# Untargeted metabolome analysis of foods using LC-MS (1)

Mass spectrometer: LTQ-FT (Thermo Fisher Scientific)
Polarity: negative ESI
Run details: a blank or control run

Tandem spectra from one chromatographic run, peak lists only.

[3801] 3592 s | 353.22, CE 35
m/z;Abundance
335.29;100
307.06;16
337.33;15
309.28;14
317.04;8
318.04;5
315.09;5
293.20;5
125.85;5
295.16;4
182.95;4
287.24;4
243.31;3
259.08;3
209.15;3
323.95;3
241.10;3
310.01;3
307.98;3
266.04;3
333.29;2
228.97;2

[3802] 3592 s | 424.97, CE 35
m/z;Abundance
407.24;100
389.02;51
408.01;45
367.26;41
378.68;39
386.13;39
406.32;38
381.34;36
387.00;30
405.44;28
357.36;25
338.10;22
298.06;19
353.13;17
377.59;16
370.35;13
283.44;13
202.98;13
279.09;12
299.51;12
382.41;12
356.26;11

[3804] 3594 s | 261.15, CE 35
m/z;Abundance
243.12;100
245.19;2

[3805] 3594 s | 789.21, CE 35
m/z;Abundance
702.64;100
613.87;69
745.25;53
681.05;46
701.65;43
724.46;36
743.14;31
770.82;24
729.37;23
435.36;22
769.93;19
684.05;18
772.68;18
735.01;18
675.40;17
514.05;17
419.41;16
730.02;16
742.38;13
552.87;13
336.83;12
765.67;11

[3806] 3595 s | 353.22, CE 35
m/z;Abundance
335.32;100
309.12;14
318.00;12
317.17;11
337.42;9
336.73;8
259.24;7
243.22;6
234.39;4
307.21;4
284.99;4
262.96;3
257.27;3
315.88;3
293.19;2
279.34;2
255.36;2
299.40;2
248.93;2
136.93;2
269.34;2
258.00;2

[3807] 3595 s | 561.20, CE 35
m/z;Abundance
543.10;100
515.17;82
525.19;42
282.39;30
469.58;22
535.01;21
526.15;20
313.92;20
492.79;18
487.83;16
269.08;15
445.28;13
425.05;12
335.01;10
481.18;10
449.47;9
429.48;9
517.53;8
402.79;8
485.47;8
513.69;7
494.70;6

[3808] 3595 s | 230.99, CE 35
m/z;Abundance
213.06;100
194.91;54
187.11;38
184.71;34
203.04;25
107.23;25
95.02;22
214.99;15
83.10;14
151.32;13
169.21;13
138.93;12
199.00;12
211.08;9
129.17;7
86.94;6
171.07;5
204.74;5
212.11;5
132.99;3
188.80;2

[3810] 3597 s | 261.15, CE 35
m/z;Abundance
243.11;100
245.12;3
217.04;2

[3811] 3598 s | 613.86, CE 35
m/z;Abundance
577.93;100
340.21;90
575.32;81
549.78;80
567.84;77
596.16;72
595.20;69
576.49;38
336.85;33
442.19;24
257.99;23
274.82;22
511.16;20
592.78;16
469.56;16
584.79;15
554.82;14
528.27;11
351.29;10
401.82;7

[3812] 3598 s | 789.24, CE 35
m/z;Abundance
701.53;100
771.41;76
418.81;46
742.82;32
770.27;28
745.19;25
788.95;25
784.35;17
700.51;15
629.96;14
658.00;14
693.01;12
738.52;11
702.24;10
417.38;10
747.12;8
419.56;7
753.11;4

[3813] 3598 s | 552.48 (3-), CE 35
m/z;Abundance
221.84;100
456.21;89
515.96;54
507.40;49
505.62;43
511.00;34
535.43;32
719.45;26
493.52;21
457.20;19
514.31;19
509.16;19
524.09;18
455.25;17
464.29;14
395.95;14
465.18;14
533.69;14
333.97;13
508.26;12
520.72;10
483.94;10

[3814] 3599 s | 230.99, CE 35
m/z;Abundance
213.05;100
194.87;21
150.90;17
202.95;13
127.14;13
184.96;7
134.89;7
186.98;7
210.95;5
93.01;5
169.03;4
204.40;4
156.84;3
84.62;3
